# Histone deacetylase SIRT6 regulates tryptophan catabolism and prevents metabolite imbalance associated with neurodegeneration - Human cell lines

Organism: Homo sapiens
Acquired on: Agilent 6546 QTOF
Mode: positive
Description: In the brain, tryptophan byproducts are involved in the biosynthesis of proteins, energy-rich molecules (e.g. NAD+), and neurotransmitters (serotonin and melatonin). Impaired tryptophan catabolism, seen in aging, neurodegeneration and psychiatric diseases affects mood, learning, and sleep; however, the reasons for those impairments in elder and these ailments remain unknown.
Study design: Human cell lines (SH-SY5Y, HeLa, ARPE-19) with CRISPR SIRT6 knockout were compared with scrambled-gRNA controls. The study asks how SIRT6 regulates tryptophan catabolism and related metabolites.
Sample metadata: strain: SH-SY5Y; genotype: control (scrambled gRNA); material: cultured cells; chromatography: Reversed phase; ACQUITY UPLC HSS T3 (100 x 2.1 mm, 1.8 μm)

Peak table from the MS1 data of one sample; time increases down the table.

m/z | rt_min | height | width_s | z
331.172 | 8.78 | 3.0e4 | 8 | -
142.122 | 8.78 | 1.9e4 | 5 | -
141.071 | 8.78 | 1.3e4 | 36 | -
188.164 | 8.81 | 2.5e4 | 8 | -
299.109 | 8.83 | 6.0e4 | 9 | 1
274.147 | 8.85 | 1.8e4 | 10 | -
991.565 | 8.85 | 1.3e4 | 75 | 1
910.779 | 8.85 | 1.3e4 | 23 | -
174.185 | 8.87 | 8.4e4 | 6 | -
353.047 | 8.87 | 3.0e4 | 6 | -
986.114 | 8.87 | 3.0e4 | 39 | -
986.068 | 8.87 | 2.8e4 | 29 | 1
312.095 | 8.87 | 2.2e4 | 5 | -
375.029 | 8.87 | 1.5e4 | 5 | -
862.893 | 8.87 | 1.4e4 | 34 | -
942.289 | 8.87 | 1.4e4 | 25 | -
309.214 | 8.89 | 3.7e4 | 4 | -
118.094 | 8.89 | 3.3e4 | 18 | -
273.167 | 8.89 | 3.0e4 | 10 | -
941.200 | 8.89 | 2.0e4 | 29 | -
941.565 | 8.89 | 1.8e4 | 29 | -
837.874 | 8.89 | 1.7e4 | 55 | -
863.018 | 8.89 | 1.6e4 | 53 | -
305.154 | 8.89 | 1.4e4 | 8 | -
900.716 | 8.89 | 1.4e4 | 46 | -
952.220 | 8.89 | 1.3e4 | 48 | -
149.045 | 8.91 | 3.4e4 | 5 | -
986.210 | 8.91 | 3.1e4 | 35 | -
156.042 | 8.91 | 2.6e4 | 38 | -
900.583 | 8.91 | 2.3e4 | 29 | -
776.070 | 8.91 | 1.4e4 | 26 | -
239.089 | 8.93 | 1.0e5 | 6 | -
304.157 | 8.93 | 5.1e4 | 6 | -
941.291 | 8.93 | 2.6e4 | 33 | 1
986.400 | 8.93 | 1.9e4 | 35 | -
146.165 | 8.93 | 1.9e4 | 41 | -
985.971 | 8.93 | 1.9e4 | 59 | 3
900.322 | 8.93 | 1.7e4 | 33 | -
900.627 | 8.93 | 1.7e4 | 64 | -
941.609 | 8.93 | 1.6e4 | 20 | -
186.956 | 8.93 | 1.6e4 | 184 | -
900.278 | 8.93 | 1.3e4 | 63 | -
262.237 | 8.95 | 4.1e4 | 5 | -
941.338 | 8.95 | 2.8e4 | 35 | -
206.190 | 8.95 | 2.7e4 | 5 | -
900.670 | 8.95 | 1.6e4 | 36 | -
862.976 | 8.95 | 1.5e4 | 30 | -
134.071 | 8.95 | 1.5e4 | 5 | -
987.162 | 8.95 | 1.3e4 | 24 | -
941.428 | 8.97 | 2.7e4 | 33 | 1
290.141 | 8.97 | 2.1e4 | 5 | -
900.410 | 8.97 | 2.0e4 | 35 | -
223.094 | 8.97 | 2.0e4 | 6 | -
985.925 | 8.97 | 1.9e4 | 26 | 3
403.092 | 8.97 | 1.7e4 | 5 | -
199.987 | 8.97 | 1.5e4 | 185 | -
834.894 | 8.97 | 1.3e4 | 9 | -
89.060 | 8.99 | 1.1e5 | 6 | -
208.190 | 8.99 | 1.0e5 | 6 | -
215.097 | 8.99 | 9.9e4 | 9 | 2
243.087 | 8.99 | 7.7e4 | 4 | -
101.096 | 8.99 | 5.0e4 | 5 | -
186.127 | 8.99 | 3.9e4 | 5 | -
941.382 | 8.99 | 2.9e4 | 35 | -
986.018 | 8.99 | 2.4e4 | 41 | 3
900.496 | 8.99 | 2.4e4 | 24 | -
941.520 | 8.99 | 2.2e4 | 43 | 1
900.541 | 8.99 | 2.2e4 | 28 | -
429.187 | 8.99 | 1.7e4 | 8 | -
863.102 | 8.99 | 1.4e4 | 58 | -
253.102 | 8.99 | 1.3e4 | 5 | -
176.070 | 9.01 | 6.2e4 | 4 | -
234.206 | 9.01 | 6.0e4 | 5 | -
513.146 | 9.01 | 6.0e4 | 4 | -
379.069 | 9.01 | 3.9e4 | 5 | -
941.244 | 9.01 | 2.7e4 | 31 | 1
900.454 | 9.01 | 2.4e4 | 25 | 1
900.366 | 9.01 | 2.0e4 | 26 | -
863.059 | 9.01 | 1.8e4 | 33 | -
941.156 | 9.01 | 1.8e4 | 26 | 2
862.934 | 9.01 | 1.4e4 | 28 | -
942.424 | 9.01 | 1.4e4 | 26 | 1
986.163 | 9.04 | 3.0e4 | 36 | -
171.101 | 9.06 | 7.0e4 | 5 | -
211.094 | 9.06 | 2.3e4 | 5 | -
991.501 | 9.06 | 1.7e4 | 81 | -
942.380 | 9.06 | 1.3e4 | 60 | -
219.138 | 9.08 | 2.0e4 | 8 | -
277.140 | 9.08 | 1.8e4 | 8 | -
257.136 | 9.10 | 6.3e4 | 9 | -
592.330 | 9.10 | 4.2e4 | 6 | -
570.348 | 9.10 | 2.9e4 | 5 | -
990.057 | 9.10 | 2.5e4 | 13 | 1
82.945 | 9.10 | 1.6e4 | 88 | -
873.251 | 9.10 | 1.4e4 | 16 | -
269.136 | 9.10 | 1.3e4 | 21 | -
988.647 | 9.12 | 6.2e4 | 10 | -
988.765 | 9.12 | 5.5e4 | 10 | 1
988.529 | 9.12 | 5.3e4 | 10 | -
988.470 | 9.12 | 5.2e4 | 9 | -
933.667 | 9.12 | 4.3e4 | 9 | -
988.882 | 9.12 | 4.1e4 | 10 | 1
933.834 | 9.12 | 3.9e4 | 9 | 1
988.410 | 9.12 | 3.7e4 | 9 | -
331.208 | 9.12 | 3.2e4 | 10 | -
933.778 | 9.12 | 3.1e4 | 11 | 1
989.940 | 9.12 | 3.1e4 | 10 | -
989.999 | 9.12 | 2.8e4 | 10 | -
933.612 | 9.12 | 2.6e4 | 9 | 3
934.001 | 9.12 | 2.5e4 | 13 | 1
988.351 | 9.12 | 2.3e4 | 14 | -
933.555 | 9.12 | 2.0e4 | 8 | 3
990.114 | 9.12 | 2.0e4 | 14 | -
884.738 | 9.12 | 1.8e4 | 10 | -
990.234 | 9.12 | 1.7e4 | 13 | -
988.297 | 9.12 | 1.7e4 | 16 | -
934.055 | 9.12 | 1.7e4 | 11 | -
934.113 | 9.12 | 1.6e4 | 11 | 1
884.792 | 9.12 | 1.5e4 | 6 | 1
991.408 | 9.12 | 1.5e4 | 8 | -
934.888 | 9.12 | 1.5e4 | 11 | -
990.292 | 9.12 | 1.4e4 | 13 | -
884.844 | 9.12 | 1.4e4 | 8 | -
884.579 | 9.12 | 1.3e4 | 10 | -
933.494 | 9.12 | 1.3e4 | 8 | -
884.527 | 9.12 | 1.3e4 | 9 | -
992.115 | 9.12 | 1.2e4 | 11 | -
988.706 | 9.14 | 6.8e4 | 10 | 1
988.587 | 9.14 | 5.8e4 | 10 | 1
988.825 | 9.14 | 5.1e4 | 9 | 1
933.723 | 9.14 | 3.4e4 | 10 | 1
988.943 | 9.14 | 2.9e4 | 9 | -
199.144 | 9.14 | 2.6e4 | 5 | -
989.002 | 9.14 | 2.2e4 | 13 | -
990.175 | 9.14 | 2.0e4 | 11 | -
316.284 | 9.14 | 2.0e4 | 13 | -
989.057 | 9.14 | 1.7e4 | 11 | -
935.055 | 9.14 | 1.6e4 | 11 | -
991.353 | 9.14 | 1.5e4 | 8 | 1
934.944 | 9.14 | 1.5e4 | 11 | -
991.994 | 9.14 | 1.3e4 | 10 | -
258.242 | 9.16 | 5.6e4 | 4 | -
218.121 | 9.16 | 3.5e4 | 6 | -
884.634 | 9.16 | 1.5e4 | 10 | -
157.122 | 9.16 | 1.4e4 | 5 | -
884.688 | 9.16 | 1.4e4 | 11 | -
373.082 | 9.18 | 1.1e5 | 5 | -
175.132 | 9.18 | 4.5e4 | 5 | -
307.111 | 9.18 | 3.2e4 | 5 | -
318.300 | 9.20 | 2.6e4 | 10 | -
207.159 | 9.22 | 6.7e4 | 5 | -
223.130 | 9.22 | 1.3e4 | 23 | -
238.141 | 9.24 | 3.2e4 | 5 | -
253.141 | 9.24 | 1.3e4 | 36 | -
80.948 | 9.26 | 4.5e4 | 40 | -
202.180 | 9.33 | 6.6e4 | 5 | -
309.055 | 9.35 | 6.4e4 | 5 | -
299.026 | 9.35 | 4.5e4 | 5 | -
264.144 | 9.35 | 4.4e4 | 6 | -
149.533 | 9.35 | 3.8e4 | 5 | -
911.242 | 9.37 | 7.8e4 | 4 | -
955.205 | 9.37 | 6.7e4 | 4 | -
160.042 | 9.37 | 6.1e4 | 5 | -
977.188 | 9.37 | 3.6e4 | 5 | -
267.120 | 9.37 | 2.9e4 | 5 | -
558.047 | 9.37 | 2.6e4 | 6 | -
332.242 | 9.39 | 1.0e5 | 5 | -
500.088 | 9.39 | 9.6e4 | 6 | 1
202.216 | 9.39 | 2.0e4 | 6 | -
281.136 | 9.39 | 1.6e4 | 9 | -
183.078 | 9.41 | 1.1e5 | 5 | -
389.213 | 9.43 | 1.5e4 | 8 | -
179.104 | 9.45 | 6.1e4 | 5 | -
157.122 | 9.45 | 1.5e4 | 10 | -
288.216 | 9.47 | 8.6e4 | 5 | -
167.106 | 9.49 | 2.8e4 | 5 | -
317.193 | 9.52 | 1.1e5 | 5 | -
297.090 | 9.52 | 3.0e4 | 6 | -
900.455 | 9.62 | 1.4e4 | 46 | -
156.042 | 9.64 | 2.9e4 | 46 | -
986.017 | 9.64 | 1.9e4 | 40 | -
942.474 | 9.64 | 1.7e4 | 78 | -
852.520 | 9.64 | 1.5e4 | 8 | -
942.342 | 9.64 | 1.3e4 | 16 | -
221.115 | 9.66 | 2.5e4 | 10 | -
342.173 | 9.66 | 1.3e4 | 6 | -
852.503 | 9.66 | 1.3e4 | 20 | -
452.184 | 9.68 | 2.5e4 | 5 | -
199.130 | 9.70 | 2.0e4 | 4 | -
900.497 | 9.70 | 1.4e4 | 30 | -
900.633 | 9.72 | 1.4e4 | 11 | -
941.337 | 9.75 | 1.6e4 | 61 | -
941.248 | 9.79 | 1.8e4 | 56 | -
986.355 | 9.79 | 1.4e4 | 54 | -
232.136 | 9.85 | 2.0e4 | 9 | -
930.982 | 9.87 | 1.3e4 | 46 | -
144.138 | 9.89 | 1.0e5 | 5 | -
307.110 | 9.89 | 3.8e4 | 10 | -
329.092 | 9.89 | 2.4e4 | 11 | -
202.216 | 9.91 | 4.7e4 | 4 | -
315.263 | 9.95 | 5.9e4 | 5 | -
572.143 | 9.95 | 3.9e4 | 5 | -
262.237 | 9.97 | 7.9e4 | 5 | -
315.177 | 9.97 | 4.6e4 | 9 | -
243.156 | 10.00 | 2.2e4 | 8 | -
986.020 | 10.02 | 1.5e4 | 44 | -
357.087 | 10.06 | 5.8e4 | 4 | -
221.114 | 10.06 | 3.2e4 | 11 | -
257.172 | 10.06 | 2.0e4 | 5 | -
287.182 | 10.06 | 1.8e4 | 10 | -
389.113 | 10.08 | 6.4e4 | 5 | -
326.178 | 10.12 | 7.3e4 | 14 | 1
455.117 | 10.12 | 5.7e4 | 5 | 2
201.159 | 10.12 | 3.5e4 | 5 | -
257.147 | 10.12 | 1.3e4 | 44 | -
223.141 | 10.14 | 5.1e4 | 5 | -
293.095 | 10.18 | 2.2e4 | 6 | -
207.543 | 10.20 | 9.9e4 | 6 | 2
466.199 | 10.20 | 9.4e4 | 9 | 1
216.529 | 10.20 | 9.1e4 | 6 | -
735.149 | 10.20 | 6.6e4 | 6 | 1
474.166 | 10.20 | 6.6e4 | 8 | 1
220.067 | 10.20 | 6.3e4 | 6 | 2
452.184 | 10.20 | 5.0e4 | 6 | -
729.141 | 10.20 | 4.4e4 | 5 | -
217.527 | 10.20 | 4.4e4 | 6 | -
424.153 | 10.20 | 4.3e4 | 5 | -
228.056 | 10.20 | 4.2e4 | 6 | -
236.043 | 10.20 | 2.6e4 | 5 | -
482.158 | 10.20 | 2.6e4 | 5 | -
481.174 | 10.20 | 2.5e4 | 5 | -
895.011 | 10.20 | 1.8e4 | 6 | 1
456.179 | 10.23 | 6.7e4 | 6 | 1
419.057 | 10.23 | 1.3e4 | 5 | -
379.069 | 10.25 | 1.1e5 | 8 | 1
437.028 | 10.25 | 2.5e4 | 9 | -
169.122 | 10.27 | 1.9e4 | 28 | -
191.104 | 10.29 | 5.1e4 | 20 | -
360.274 | 10.31 | 5.5e4 | 5 | -
550.160 | 10.33 | 7.6e4 | 5 | -
606.918 | 10.33 | 4.8e4 | 89 | -
687.214 | 10.33 | 3.9e4 | 11 | -
296.146 | 10.35 | 4.2e4 | 5 | -
193.119 | 10.35 | 4.1e4 | 6 | -
171.138 | 10.35 | 1.7e4 | 9 | -
383.251 | 10.37 | 6.0e4 | 5 | -
226.180 | 10.37 | 5.1e4 | 5 | -
500.183 | 10.37 | 3.1e4 | 5 | -
289.248 | 10.37 | 2.7e4 | 5 | -
282.146 | 10.37 | 2.2e4 | 5 | -
316.248 | 10.41 | 6.2e4 | 5 | -
246.152 | 10.52 | 9.6e4 | 11 | 1
687.214 | 10.56 | 6.7e4 | 5 | 1
151.112 | 10.56 | 1.8e4 | 9 | -
285.130 | 10.58 | 2.1e4 | 5 | -
251.161 | 10.60 | 1.5e4 | 18 | -
185.164 | 10.62 | 5.1e4 | 6 | -
222.146 | 10.62 | 2.8e4 | 5 | -
917.737 | 10.62 | 1.3e4 | 103 | -
213.146 | 10.64 | 5.1e4 | 5 | -
173.164 | 10.66 | 2.7e4 | 5 | -
395.615 | 10.69 | 8.6e4 | 5 | 2
281.194 | 10.69 | 3.1e4 | 5 | -
235.130 | 10.69 | 2.6e4 | 9 | -
790.222 | 10.69 | 1.7e4 | 5 | -
327.213 | 10.69 | 1.7e4 | 5 | -
205.120 | 10.69 | 1.3e4 | 6 | -
916.398 | 10.71 | 1.9e4 | 110 | 3
299.305 | 10.71 | 1.4e4 | 5 | -
279.039 | 10.73 | 1.0e5 | 5 | -
302.114 | 10.73 | 3.0e4 | 5 | -
257.172 | 10.73 | 2.5e4 | 6 | -
299.109 | 10.75 | 7.7e4 | 5 | -
301.198 | 10.75 | 2.0e4 | 13 | -
59.049 | 10.81 | 2.5e4 | 6 | -
115.112 | 10.81 | 2.2e4 | 5 | -
236.221 | 10.81 | 2.1e4 | 5 | -
208.190 | 10.81 | 1.9e4 | 5 | -
290.172 | 10.81 | 1.7e4 | 5 | -
230.247 | 10.83 | 5.0e4 | 5 | -
406.201 | 10.83 | 2.7e4 | 6 | 1
158.154 | 10.85 | 1.0e5 | 6 | -
457.131 | 10.85 | 7.1e4 | 5 | -
386.289 | 10.85 | 1.2e4 | 9 | -
237.157 | 10.89 | 2.5e4 | 6 | -
758.684 | 10.89 | 2.0e4 | 127 | 3
215.175 | 10.89 | 2.0e4 | 5 | -
926.411 | 10.89 | 1.7e4 | 98 | -
258.206 | 10.91 | 1.4e4 | 5 | -
213.088 | 10.94 | 1.4e4 | 6 | -
213.110 | 10.94 | 1.4e4 | 8 | -
210.185 | 10.94 | 1.3e4 | 6 | -
643.224 | 10.96 | 2.4e4 | 9 | 1
365.277 | 10.98 | 6.2e4 | 5 | -
205.120 | 11.00 | 1.8e4 | 6 | -
302.305 | 11.02 | 4.5e4 | 5 | -
346.331 | 11.02 | 3.2e4 | 5 | -
925.741 | 11.02 | 1.6e4 | 113 | -
952.965 | 11.02 | 1.3e4 | 203 | -
151.111 | 11.04 | 2.7e4 | 8 | -
261.109 | 11.04 | 2.3e4 | 6 | -
255.158 | 11.04 | 1.7e4 | 8 | -
390.357 | 11.06 | 1.8e4 | 5 | -
271.153 | 11.06 | 1.3e4 | 10 | -
258.279 | 11.08 | 4.9e4 | 5 | -
414.331 | 11.08 | 3.6e4 | 5 | -
669.202 | 11.10 | 2.6e4 | 5 | -
200.237 | 11.10 | 1.4e4 | 9 | -
763.345 | 11.12 | 2.5e4 | 114 | 3
230.211 | 11.17 | 4.5e4 | 6 | 1
167.143 | 11.17 | 4.3e4 | 6 | -
202.180 | 11.17 | 3.2e4 | 6 | -
388.305 | 11.17 | 2.0e4 | 6 | -
223.109 | 11.17 | 1.9e4 | 5 | -
764.014 | 11.17 | 1.7e4 | 128 | -
885.742 | 11.17 | 1.5e4 | 108 | -
335.105 | 11.19 | 9.5e4 | 10 | 1
917.068 | 11.19 | 2.1e4 | 117 | -
368.167 | 11.21 | 2.5e4 | 5 | -
172.169 | 11.21 | 1.4e4 | 5 | -
205.143 | 11.23 | 8.2e4 | 5 | -
260.167 | 11.23 | 5.1e4 | 5 | -
222.170 | 11.23 | 4.3e4 | 5 | -
250.201 | 11.23 | 2.5e4 | 5 | -
926.076 | 11.23 | 1.9e4 | 107 | -
250.177 | 11.27 | 9.9e4 | 13 | 1
228.195 | 11.27 | 8.4e4 | 13 | 1
344.279 | 11.27 | 4.9e4 | 5 | -
930.983 | 11.27 | 3.1e4 | 175 | -
941.473 | 11.27 | 2.9e4 | 183 | -
273.253 | 11.27 | 2.5e4 | 13 | -
214.252 | 11.27 | 2.4e4 | 6 | -
339.177 | 11.29 | 2.6e4 | 6 | -
230.247 | 11.31 | 1.0e5 | 6 | 1
199.180 | 11.31 | 4.2e4 | 6 | -
242.284 | 11.31 | 3.4e4 | 5 | -
884.739 | 11.31 | 2.0e4 | 103 | -
110.008 | 11.35 | 1.7e4 | 177 | -
224.146 | 11.37 | 7.9e4 | 5 | 1
228.268 | 11.37 | 4.7e4 | 8 | 1
920.996 | 11.37 | 1.9e4 | 162 | -
211.131 | 11.37 | 1.7e4 | 6 | -
283.093 | 11.40 | 5.4e4 | 6 | -
306.169 | 11.40 | 3.7e4 | 6 | -
157.122 | 11.40 | 3.1e4 | 6 | -
941.974 | 11.40 | 2.7e4 | 183 | -
261.111 | 11.40 | 2.1e4 | 6 | -
278.138 | 11.40 | 2.1e4 | 6 | -
917.402 | 11.40 | 1.8e4 | 113 | -
198.185 | 11.42 | 6.7e4 | 5 | -
207.135 | 11.42 | 4.8e4 | 6 | -
930.482 | 11.46 | 3.4e4 | 164 | -
991.985 | 11.46 | 1.8e4 | 144 | -
758.348 | 11.48 | 1.7e4 | 129 | -
255.158 | 11.50 | 3.8e4 | 6 | -
885.073 | 11.50 | 2.3e4 | 105 | -
194.151 | 11.50 | 1.8e4 | 5 | -
265.140 | 11.52 | 7.0e4 | 5 | 1
942.476 | 11.52 | 1.8e4 | 180 | -
243.159 | 11.52 | 1.6e4 | 6 | -
61.039 | 11.54 | 8.7e4 | 481 | -
184.169 | 11.54 | 2.2e4 | 5 | -
223.063 | 11.56 | 4.4e4 | 5 | -
315.213 | 11.56 | 1.9e4 | 6 | -
970.982 | 11.58 | 1.4e4 | 150 | 1
355.245 | 11.60 | 8.8e4 | 5 | -
333.263 | 11.60 | 4.6e4 | 5 | -
450.320 | 11.60 | 2.3e4 | 5 | -
885.408 | 11.60 | 2.1e4 | 117 | -
934.510 | 11.60 | 1.4e4 | 170 | -
180.136 | 11.62 | 3.0e4 | 4 | -
918.685 | 11.62 | 2.4e4 | 170 | -
251.173 | 11.62 | 2.0e4 | 6 | -
251.125 | 11.67 | 4.7e4 | 5 | -
654.667 | 11.67 | 2.2e4 | 114 | -
758.013 | 11.67 | 1.7e4 | 127 | -
246.170 | 11.67 | 1.3e4 | 8 | -
273.091 | 11.69 | 4.5e4 | 5 | -
118.094 | 11.69 | 3.5e4 | 30 | -
236.164 | 11.69 | 2.1e4 | 5 | -
274.092 | 11.69 | 1.7e4 | 108 | -
659.239 | 11.69 | 1.7e4 | 142 | -
349.197 | 11.69 | 1.4e4 | 6 | -
249.205 | 11.71 | 6.2e4 | 8 | 1
300.216 | 11.71 | 5.9e4 | 5 | -
239.163 | 11.71 | 4.4e4 | 6 | 1
266.232 | 11.71 | 2.0e4 | 6 | -
992.487 | 11.71 | 1.5e4 | 142 | -
294.263 | 11.71 | 1.5e4 | 5 | -
367.142 | 11.71 | 1.5e4 | 59 | -
892.979 | 11.71 | 1.3e4 | 108 | -
255.159 | 11.73 | 1.1e5 | 6 | -
272.186 | 11.73 | 8.1e4 | 6 | -
277.140 | 11.73 | 7.0e4 | 6 | 1
310.112 | 11.73 | 2.3e4 | 95 | -
293.114 | 11.73 | 1.8e4 | 5 | -
647.992 | 11.73 | 1.3e4 | 124 | -
351.213 | 11.75 | 8.6e4 | 5 | -
172.169 | 11.75 | 7.4e4 | 6 | -
919.491 | 11.75 | 5.9e4 | 162 | 2
